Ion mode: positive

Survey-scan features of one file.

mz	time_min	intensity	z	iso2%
206.054	0.35	5.8e4	-	-
361.099	0.35	5.1e4	-	-
156.074	0.35	4.3e4	-	-
110.069	0.35	3.9e4	-	-
258.110	0.36	4.0e6	1	1
184.072	0.36	1.5e6	1	1
130.048	0.36	2.3e5	1	-
258.400	0.36	8.8e4	-	-
162.111	0.36	1.1e6	1	1
489.117	0.36	6.5e4	1	-
148.058	0.36	5.9e4	1	-
219.047	0.36	5.7e4	-	-
118.086	0.37	7.1e5	1	-
98.983	0.37	2.2e5	-	-
381.078	0.37	4.3e4	1	12
365.105	0.37	4.3e4	1	-
287.242	0.37	3.5e5	1	-
132.077	0.38	2.2e6	1	-
203.147	0.38	1.5e5	-	-
90.053	0.38	1.3e5	1	-
146.115	0.38	8.6e4	-	-
116.069	0.38	8.4e4	1	-
144.101	0.39	1.9e6	1	-
230.094	0.39	5.8e4	1	-
247.041	0.39	4.3e4	-	-
152.056	0.40	1.7e5	1	-
160.131	0.40	1.1e5	1	-
348.069	0.40	4.7e4	1	-
204.123	0.41	1.8e6	1	1
177.957	0.43	1.2e5	-	-
125.983	0.50	7.9e4	1	-
143.995	0.51	5.0e4	-	-
214.917	0.52	1.1e6	-	-
84.958	0.52	1.1e6	-	-
298.042	0.52	1.1e5	-	-
279.094	0.52	7.4e4	-	-
152.057	0.53	2.1e5	1	-
169.037	0.55	2.3e5	-	-
219.020	0.55	1.5e5	1	-
174.992	0.55	1.4e5	1	-
204.126	0.56	1.6e6	1	1
123.057	0.57	9.0e5	1	-
133.033	0.58	1.4e5	1	-
150.059	0.58	5.4e4	1	-
330.071	0.59	1.0e5	1	-
308.093	0.59	2.5e6	1	4
346.041	0.59	2.2e5	-	-
179.048	0.59	2.1e5	1	3
233.059	0.59	5.8e4	-	-
653.119	0.59	5.4e4	1	12
308.409	0.59	5.1e4	1	-
173.523	0.59	4.5e4	2	-
137.049	0.60	3.7e6	1	-
119.037	0.60	8.5e4	-	-
137.320	0.60	7.6e4	-	-
482.074	0.60	4.3e4	1	-
159.027	0.60	1.6e5	-	-
220.999	0.60	9.2e4	-	-
153.041	0.68	2.5e5	1	-
348.072	0.68	2.2e5	1	2
125.987	0.74	1.1e5	-	-
248.149	0.74	9.4e4	1	-
202.181	0.76	5.0e4	1	-
261.057	0.82	6.4e4	1	-
152.058	0.83	1.1e5	1	-
329.031	0.84	6.2e4	1	3
267.059	0.85	1.2e5	1	-
95.049	0.86	4.8e4	1	-
136.076	0.86	4.7e5	1	-
165.056	0.86	3.3e5	1	-
182.084	0.86	2.8e5	1	1
123.044	0.86	1.9e5	1	1
119.051	0.86	1.7e5	1	-
147.044	0.86	1.3e5	1	1
91.054	0.86	4.8e4	1	-
266.033	0.86	4.3e4	-	-
248.149	0.88	4.4e4	-	-
216.056	1.00	7.2e4	-	-
132.102	1.00	7.8e4	1	-
86.097	1.00	4.2e4	1	-
214.917	1.02	1.1e6	-	-
84.959	1.02	1.1e6	-	-
298.042	1.02	1.2e5	-	-
279.092	1.02	7.1e4	1	-
316.052	1.02	4.1e4	-	-
651.106	1.04	5.1e4	1	11
613.158	1.04	2.4e5	1	9
307.084	1.05	9.1e5	2	-
326.058	1.05	2.3e5	2	-
484.116	1.05	8.1e4	1	9
345.033	1.05	7.5e4	2	-
268.107	1.26	6.9e4	-	-
306.081	1.46	7.4e4	-	-
152.058	1.47	5.4e5	-	-
284.099	1.47	7.0e4	-	-
574.161	1.47	8.1e4	1	4
137.047	1.48	1.4e6	1	-
291.070	1.48	5.0e5	1	-
353.041	1.48	7.0e4	1	-
559.154	1.48	7.3e5	1	3
220.999	1.48	4.7e4	-	-
307.044	1.49	1.1e5	-	-
214.917	1.52	1.1e6	-	-
84.959	1.52	1.1e6	-	-
186.922	1.52	2.3e5	-	-
344.876	1.52	2.0e5	-	-
298.042	1.52	1.1e5	1	-
599.081	1.52	6.6e4	-	-
279.093	1.52	6.2e4	-	-
316.053	1.52	4.1e4	-	-
241.978	1.52	3.9e4	-	-
214.091	1.65	7.6e4	-	-
173.078	1.67	4.4e4	-	-
143.998	1.74	1.4e5	-	-
137.046	1.77	7.4e4	1	-
188.068	1.78	1.2e5	1	1
275.073	1.78	4.5e4	1	-
125.985	1.85	1.5e5	-	-
346.034	1.87	3.9e4	2	-
152.056	1.88	5.3e4	-	-
120.082	1.90	2.8e6	1	-
166.086	1.90	6.5e5	1	1
250.038	1.90	6.8e4	1	-
120.336	1.90	6.8e4	-	-
369.113	1.90	5.3e4	1	-
149.060	1.90	4.6e4	1	-
103.055	1.91	7.8e5	1	-
95.049	1.91	7.9e4	1	-
118.066	1.91	7.8e4	-	-
320.096	1.93	2.5e5	1	-
250.093	1.97	3.9e4	1	-
214.917	2.02	1.2e6	-	-
84.959	2.02	1.0e6	-	-
186.922	2.02	2.3e5	-	-
344.876	2.02	2.1e5	-	-
232.927	2.02	1.2e5	-	-
298.042	2.02	1.0e5	1	-
279.093	2.02	7.4e4	-	-
241.979	2.02	4.6e4	-	-
172.073	2.10	1.8e6	-	-
128.047	2.10	5.0e5	-	-
173.073	2.10	9.7e4	1	-
217.104	2.11	4.7e5	1	1
220.117	2.11	5.1e4	-	-
230.141	2.13	8.3e4	1	-
408.881	2.19	9.2e4	3	-
232.154	2.22	3.7e5	1	-
417.244	2.22	8.7e4	1	-
297.169	2.22	5.5e4	2	-
365.212	2.23	1.7e5	2	-
391.227	2.26	4.9e4	3	-
261.130	2.30	1.2e5	1	-
298.095	2.30	8.0e4	1	5
188.071	2.33	2.3e6	1	1
146.060	2.33	3.6e5	1	-
144.081	2.33	2.0e5	1	-
118.066	2.33	1.8e5	1	-
205.097	2.33	8.0e4	1	-
170.060	2.33	7.4e4	1	-
485.359	2.33	6.0e4	1	-
159.092	2.33	4.5e4	-	-
188.318	2.33	4.4e4	-	-
117.056	2.33	4.0e4	-	-
143.997	2.38	6.6e4	1	-
534.292	2.39	6.2e4	3	-
305.158	2.44	6.7e4	1	-
214.918	2.52	1.2e6	1	-
84.959	2.52	1.0e6	-	-
186.922	2.52	2.3e5	-	-
344.876	2.52	2.2e5	-	-
232.928	2.52	1.1e5	-	-
298.042	2.52	7.2e4	-	-
279.093	2.52	6.5e4	-	-
510.585	2.53	2.2e5	3	-
349.184	2.56	6.1e4	1	-
388.607	2.58	6.4e4	2	-
709.937	2.60	1.6e6	1	-
710.078	2.60	1.5e6	1	-
828.091	2.60	1.2e6	1	-
710.220	2.60	1.1e6	-	-
709.795	2.60	1.1e6	1	-
827.922	2.60	7.6e5	3	-
828.421	2.60	7.5e5	-	-
710.366	2.60	6.4e5	-	-
621.323	2.60	4.1e5	-	-
621.445	2.60	3.9e5	-	-
709.648	2.60	3.3e5	1	-
710.508	2.60	3.2e5	-	-
621.573	2.60	2.8e5	-	-
621.200	2.60	2.6e5	2	-
827.755	2.60	2.4e5	-	-
993.504	2.60	2.3e5	1	-
828.756	2.60	2.2e5	-	-
993.704	2.60	2.2e5	-	-
993.305	2.60	1.6e5	1	-
834.413	2.60	1.6e5	1	-
993.904	2.60	1.6e5	-	-
834.244	2.60	1.3e5	3	-
715.360	2.60	1.1e5	1	-
715.503	2.60	1.1e5	-	-
